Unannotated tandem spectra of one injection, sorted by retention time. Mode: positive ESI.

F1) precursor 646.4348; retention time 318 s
peak	ProductMz	INTENSITY
1	644.545	100
2	586.525	61
3	584.510	48
4	472.359	35
5	585.518	30
6	534.409	30
7	587.530	24
8	262.202	22
9	474.379	20
10	278.196	19
11	412.330	18
12	414.343	18
13	524.481	17
14	302.196	17
15	478.413	16
16	280.213	13
17	403.337	13
18	260.186	12
19	475.362	12
20	389.269	12
21	526.479	11
22	532.398	11
23	242.173	10
24	533.406	10
25	535.412	9
26	473.366	9
27	234.200	9
28	643.576	9
29	477.401	9
30	479.424	8
31	589.499	8
32	590.520	8
33	525.475	8
34	317.234	8
35	232.174	7
36	390.273	7

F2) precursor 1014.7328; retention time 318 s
peak	ProductMz	INTENSITY
1	560.505	100
2	561.508	46
3	558.490	13
4	477.412	13
5	448.360	11
6	500.472	9
7	562.512	9
8	388.330	8
9	563.481	8
10	474.454	7
11	559.506	7
12	389.332	6
13	503.428	6
14	236.178	5
15	379.285	5
16	393.367	4
17	349.191	4
18	153.090	4
19	931.331	4
20	564.499	4
21	362.304	4
22	285.162	4
23	955.790	4
24	475.458	4
25	501.479	4
26	498.464	3
27	715.635	3
28	465.405	3
29	413.362	3
30	466.337	3
31	215.225	3
32	321.204	3
33	567.460	3
34	171.169	3
35	196.015	3

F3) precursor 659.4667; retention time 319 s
peak	ProductMz	INTENSITY
1	598.531	100
2	292.217	76
3	486.382	73
4	274.203	54
5	546.415	44
6	426.350	42
7	599.545	41
8	538.497	33
9	246.203	28
10	487.392	26
11	310.230	23
12	374.237	20
13	293.220	18
14	314.202	18
15	256.190	17
16	547.424	16
17	228.187	15
18	600.552	15
19	275.206	11
20	247.196	11
21	269.207	10
22	427.352	10
23	539.493	8
24	219.184	8
25	201.170	7
26	375.241	7
27	577.577	7
28	353.282	7
29	465.430	6
30	434.272	5
31	343.259	5
32	488.392	5
33	578.578	4
34	265.201	4
35	150.159	4
36	229.179	4

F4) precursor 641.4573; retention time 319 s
peak	ProductMz	INTENSITY
1	477.417	100
2	478.421	41
3	293.235	19
4	581.554	13
5	572.503	12
6	317.256	12
7	365.270	11
8	335.266	11
9	388.328	10
10	584.514	10
11	469.401	9
12	529.430	9
13	479.420	7
14	269.202	6
15	470.407	6
16	278.196	6
17	413.311	6
18	294.233	5
19	262.242	5
20	532.392	5
21	530.443	5
22	639.575	5
23	338.348	5
24	305.247	4
25	357.252	4
26	164.177	4
27	181.092	4
28	391.366	4
29	399.291	4
30	302.262	4
31	289.255	4
32	303.258	4
33	152.127	4
34	216.177	3
35	473.476	3
36	261.209	3

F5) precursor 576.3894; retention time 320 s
peak	ProductMz	INTENSITY
1	573.514	100
2	572.508	30
3	574.517	27
4	513.480	9
5	461.364	6
6	400.330	6
7	460.361	6
8	266.199	5
9	401.337	5
10	517.452	4
11	512.476	4
12	248.180	4
13	267.196	4
14	465.339	3

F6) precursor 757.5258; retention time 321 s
peak	ProductMz	INTENSITY
1	391.363	100
2	392.368	16

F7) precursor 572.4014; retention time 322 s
peak	ProductMz	INTENSITY
1	460.362	100
2	512.477	96
3	400.330	89
4	248.182	67
5	266.196	46
6	461.366	30
7	513.480	29
8	202.167	28
9	288.183	23
10	401.332	23
11	348.215	21
12	317.239	14
13	249.185	11
14	220.180	10
15	267.199	8
16	230.168	8
17	514.480	6
18	349.217	4
19	175.152	4
20	203.163	4
21	462.369	4

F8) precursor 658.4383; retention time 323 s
peak	ProductMz	INTENSITY
1	598.527	100
2	486.378	75
3	292.218	61
4	274.199	48
5	599.538	41
6	426.345	33
7	546.419	32
8	246.201	30
9	374.236	26
10	247.190	24
11	310.225	23
12	547.431	21
13	538.497	19
14	487.385	18
15	427.348	17
16	314.203	14
17	539.486	14
18	256.187	13
19	275.202	12
20	488.384	12
21	228.187	12
22	548.426	10
23	577.567	9
24	200.184	9
25	600.547	8
26	656.596	8
27	258.190	7
28	229.173	7
29	334.227	7
30	434.259	7
31	276.215	6
32	357.317	6
33	442.266	6
34	435.296	6
35	147.110	6
36	218.200	6

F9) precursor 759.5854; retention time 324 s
peak	ProductMz	INTENSITY
1	391.363	100
2	757.662	31
3	392.371	26
4	279.212	18
5	698.621	16
6	588.468	16
7	700.614	16
8	703.581	15
9	293.232	14
10	323.177	13
11	697.614	12
12	646.500	10
13	701.610	10
14	645.504	10
15	259.152	9
16	643.534	9
17	699.625	9
18	305.200	8
19	532.387	7
20	486.442	7
21	585.469	7
22	586.486	7
23	212.164	7
24	277.163	6
25	487.436	6
26	393.357	6
27	269.131	6
28	644.548	6
29	705.580	5
30	288.215	5
31	300.183	5
32	412.313	5
33	628.468	5
34	379.246	4
35	730.651	4
36	589.469	4

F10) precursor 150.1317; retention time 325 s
peak	ProductMz	INTENSITY
1	135.134	100
2	134.124	22
3	136.136	14
4	120.106	7

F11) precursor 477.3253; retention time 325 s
peak	ProductMz	INTENSITY
1	474.458	100
2	475.438	57
3	365.271	40
4	366.276	34
5	171.102	29
6	417.379	28
7	153.087	22
8	348.248	22
9	347.246	16
10	236.104	14
11	292.180	14
12	367.276	14
13	291.181	12
14	435.375	11
15	363.316	10
16	293.177	9
17	457.377	9
18	362.299	8
19	305.235	8

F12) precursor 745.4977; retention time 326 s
peak	ProductMz	INTENSITY
1	685.615	100
2	277.214	53
3	686.619	44
4	663.625	38
5	551.484	32
6	295.228	26
7	491.445	24
8	379.300	24
9	664.631	18
10	573.462	16
11	633.551	14
12	318.240	13
13	443.382	11
14	439.328	11
15	521.418	10
16	687.624	10
17	249.216	10
18	300.222	10
19	552.487	9
20	574.473	9
21	399.312	9
22	461.321	9
23	360.223	9
24	407.382	8
25	529.472	8
26	634.563	8
27	380.305	8
28	625.578	8
29	743.657	6
30	421.327	6
31	492.451	6
32	513.427	6
33	150.160	6
34	231.193	6
35	444.377	6
36	250.214	6

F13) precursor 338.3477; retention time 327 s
peak	ProductMz	INTENSITY
1	338.343	100
2	321.317	60
3	135.118	59
4	303.308	50
5	156.138	32
6	142.124	28
7	163.150	28
8	322.318	26
9	198.187	24
10	139.112	23
11	121.102	22
12	123.119	21
13	296.325	21
14	181.159	20
15	125.099	18
16	212.205	18
17	177.167	18
18	282.280	17
19	304.303	17
20	153.134	16
21	247.245	16
22	226.217	16
23	128.109	15
24	149.129	15
25	205.199	14
26	220.215	13
27	240.231	13
28	167.145	12
29	114.090	12
30	180.181	11
31	195.186	11
32	254.247	10
33	170.163	10
34	199.197	10
35	137.135	9
36	251.247	9

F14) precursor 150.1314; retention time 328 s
peak	ProductMz	INTENSITY
1	150.129	100
2	135.105	56
3	134.096	8
4	136.107	7
5	120.081	4

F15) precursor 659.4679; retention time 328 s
peak	ProductMz	INTENSITY
1	659.461	100
2	599.440	79
3	600.440	29
4	269.153	25
5	577.457	24
6	353.209	23
7	465.331	21
8	487.311	21
9	223.147	20
10	381.274	19
11	547.335	14
12	443.323	13
13	417.269	11
14	357.254	9
15	578.459	8
16	382.276	7
17	334.130	7
18	335.209	7
19	601.442	6
20	333.146	6
21	386.233	6
22	466.336	6
23	488.316	6
24	270.154	5
25	444.329	5
26	354.212	5
27	331.208	5
28	251.140	4
29	306.206	4
30	307.205	4
31	657.469	4
32	375.184	4
33	403.259	4
34	292.151	3
35	418.268	3
36	598.402	3

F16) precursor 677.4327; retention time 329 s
peak	ProductMz	INTENSITY
1	677.429	100
2	279.091	36
3	617.403	31
4	674.465	25
5	505.278	20
6	675.465	19
7	618.404	15
8	239.095	14
9	619.418	13
10	567.315	12
11	297.100	11
12	561.335	11
13	233.081	10
14	261.079	10
15	565.300	10
16	506.281	8
17	251.095	8
18	293.179	7
19	193.087	7
20	187.076	7
21	289.143	6
22	205.086	6
23	507.294	6
24	237.082	6
25	353.160	5
26	562.338	5
27	620.423	5
28	305.170	5
29	307.159	5
30	219.063	5
31	221.081	5
32	215.071	4
33	393.152	4
34	280.091	4
35	566.306	4
36	257.106	4

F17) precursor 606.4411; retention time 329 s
peak	ProductMz	INTENSITY
1	322.166	100
2	606.433	44
3	276.161	37
4	434.291	20
5	323.171	17
6	304.156	14
7	494.308	13
8	435.289	10
9	150.128	8
10	277.165	8
11	604.417	7
12	416.277	7
13	258.158	7
14	336.181	6
15	305.155	6
16	217.124	6
17	546.419	6
18	280.161	5
19	259.150	5
20	388.289	4
21	602.451	4
22	281.139	4
23	389.283	4
24	235.135	4
25	603.444	4
26	364.182	3
27	547.415	3
28	382.180	3

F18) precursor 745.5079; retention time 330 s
peak	ProductMz	INTENSITY
1	685.474	100
2	633.428	87
3	491.339	50
4	521.314	44
5	150.130	41
6	686.478	41
7	625.440	38
8	664.492	33
9	522.309	32
10	634.436	29
11	379.218	27
12	409.190	21
13	277.159	21
14	504.296	18
15	663.476	17
16	260.131	16
17	530.369	16
18	553.367	16
19	603.476	16
20	573.343	16
21	295.163	15
22	552.372	14
23	249.168	14
24	687.473	13
25	514.335	12
26	417.239	12
27	492.371	12
28	743.511	12
29	380.231	11
30	360.138	10
31	472.288	10
32	628.426	10
33	635.426	10
34	375.224	9
35	529.342	9
36	398.229	9

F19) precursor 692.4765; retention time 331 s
peak	ProductMz	INTENSITY
1	689.514	100
2	690.509	49
3	690.974	35
4	632.443	24
5	610.459	18
6	631.415	17
7	633.445	14
8	520.311	12
9	312.153	9
10	150.130	8
11	498.349	8
12	580.338	8
13	205.082	7
14	261.095	7
15	386.216	6
16	251.088	5
17	340.216	5
18	335.209	5
19	402.263	5
20	424.272	4
21	521.318	4
22	294.135	4
23	522.338	4
24	519.288	4
25	581.340	4
26	451.283	4
27	674.090	4
28	536.379	4
29	611.470	4
30	612.465	3
31	295.142	3
32	311.091	3
33	368.205	3
34	182.082	3
35	306.207	3
36	367.127	3

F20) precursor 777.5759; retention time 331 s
peak	ProductMz	INTENSITY
1	774.511	100
2	775.516	56
3	714.491	50
4	334.163	29
5	715.496	27
6	295.120	25
7	288.161	20
8	602.369	20
9	277.108	17
10	260.167	17
11	662.392	14
12	490.237	14
13	249.114	13
14	542.338	12
15	717.466	11
16	316.153	11
17	654.471	10
18	718.464	10
19	603.374	9
20	430.223	9
21	663.383	8
22	335.170	8
23	524.353	8
24	306.175	7
25	519.292	7
26	259.095	7
27	491.247	7
28	270.152	7
29	658.430	6
30	636.487	6
31	352.180	6
32	716.496	6
33	351.187	5
34	546.306	5
35	231.103	5
36	605.328	5

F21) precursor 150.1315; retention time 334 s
peak	ProductMz	INTENSITY
1	150.129	100
2	135.105	60
3	134.095	10
4	136.109	6

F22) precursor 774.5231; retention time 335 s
peak	ProductMz	INTENSITY
1	714.489	100
2	715.496	48
3	334.165	45
4	602.362	44
5	542.340	43
6	772.496	38
7	288.158	37
8	654.470	30
9	316.156	24
10	242.155	22
11	295.118	21
12	430.218	20
13	712.472	18
14	716.496	17
15	352.175	17
16	277.110	16
17	543.346	16
18	260.164	15
19	270.150	15
20	306.169	14
21	662.386	14
22	655.468	13
23	603.369	13
24	713.486	11
25	298.141	11
26	150.128	11
27	490.237	10
28	289.159	10
29	717.464	10
30	335.170	10
31	243.142	9
32	600.349	8
33	598.401	8
34	540.325	7
35	332.154	7
36	486.283	7

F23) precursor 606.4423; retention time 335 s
peak	ProductMz	INTENSITY
1	493.276	100
2	494.281	24
3	545.378	23
4	322.165	21
5	546.386	14
6	433.255	14
7	381.154	13
8	225.079	10
9	276.159	9
10	321.132	9
11	434.282	5
12	179.073	5
13	495.286	5
14	377.194	5
15	603.430	4
16	425.356	4
17	197.080	4
18	150.128	4
19	382.153	4
20	435.284	4
21	549.338	4
22	547.390	4
23	258.147	3
24	207.063	3
25	489.320	3
26	323.173	3

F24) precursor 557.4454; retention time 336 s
peak	ProductMz	INTENSITY
1	557.438	100
2	555.419	13
3	150.125	5
4	298.312	4
5	517.340	4
6	554.887	3
7	301.142	3
8	303.162	3
9	491.349	3
10	443.274	2
11	554.546	2
12	361.233	2

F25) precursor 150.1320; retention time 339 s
peak	ProductMz	INTENSITY
1	150.130	100
2	135.106	57
3	134.098	12
4	136.109	6
5	120.079	2

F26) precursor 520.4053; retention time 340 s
peak	ProductMz	INTENSITY
1	250.149	100
2	407.247	67
3	517.385	55
4	408.275	53
5	251.159	43
6	296.152	41
7	232.138	38
8	278.144	37
9	191.112	26
10	518.392	23
11	363.184	20
12	409.278	19
13	261.143	19
14	279.137	17
15	461.371	15
16	186.970	15
17	481.296	14
18	453.334	13
19	308.115	13
20	149.087	12
21	271.197	12
22	253.168	12
23	477.313	10
24	235.137	10
25	462.380	10
26	249.138	9
27	390.267	9
28	150.135	9
29	405.245	9
30	236.135	8
31	331.272	8

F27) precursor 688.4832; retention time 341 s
peak	ProductMz	INTENSITY
1	688.479	100
2	686.468	53
3	626.447	41
4	251.095	34
5	628.456	34
6	631.422	31
7	514.318	25
8	629.463	24
9	521.375	24
10	627.444	23
11	520.371	20
12	516.330	17
13	632.436	15
14	431.247	15
15	515.312	15
16	269.104	15
17	685.487	14
18	576.352	13
19	519.350	13
20	306.141	13
21	262.143	12
22	487.303	12
23	402.194	11
24	574.338	11
25	233.087	10
26	260.139	10
27	205.092	10
28	571.393	10
29	150.130	10
30	404.203	10
31	685.979	9
32	308.156	8
33	579.318	8
34	223.102	8
35	577.337	8
36	517.331	8

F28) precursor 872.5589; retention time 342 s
peak	ProductMz	INTENSITY
1	813.565	100
2	872.555	92
3	372.182	67
4	326.179	63
5	814.568	62
6	344.185	56
7	390.197	52
8	812.530	39
9	753.527	34
10	303.170	33
11	791.585	33
12	354.173	32
13	433.294	28
14	700.400	27
15	321.189	24
16	432.202	21
17	461.301	21
18	373.196	21
19	298.182	20
20	507.302	20
21	280.173	20
22	641.408	20
23	405.238	19
24	327.174	18
25	150.130	17
26	619.434	17
27	752.504	17
28	640.383	17
29	869.611	17
30	815.566	16
31	306.204	16
32	406.237	16
33	308.170	16
34	349.175	15
35	792.583	15
36	701.444	15

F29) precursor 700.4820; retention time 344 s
peak	ProductMz	INTENSITY
1	640.601	100
2	528.448	79
3	588.485	59
4	320.226	48
5	416.298	43
6	641.605	38
7	274.209	35
8	589.496	32
9	529.451	25
10	256.194	24
11	302.212	22
12	292.221	17
13	321.229	16
14	459.425	16
15	584.530	14
16	376.270	13
17	519.479	13
18	417.306	13
19	246.207	11
20	476.334	11
21	590.501	10
22	375.271	10
23	472.375	10
24	642.614	8
25	530.451	8
26	257.196	8
27	275.202	7
28	247.206	5
29	487.425	5
30	455.360	5
31	591.492	5
32	477.341	5
33	501.432	5
34	460.420	5
35	360.214	5
36	228.194	5

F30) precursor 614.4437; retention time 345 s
peak	ProductMz	INTENSITY
1	502.428	100
2	503.433	35
3	390.278	28
4	391.285	6
5	504.438	6
6	558.506	5
7	446.351	4
8	372.265	4

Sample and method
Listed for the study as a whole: unidentified soil organisms, unidentified plant colonizing microorganisms
Mass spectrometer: micrOTOF-Q II
Preparation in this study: Swabs soaked in ethyl acetate used to sample plant surfaces and soil; extracts analysed by LC-MS on a micrOTOF-Q II.
Material: leaf swab
Extract: ethyl acetate
Dataset: Tomato Plant 3D Swabs with controls
Keywords: plants, microbiome, soil
Repository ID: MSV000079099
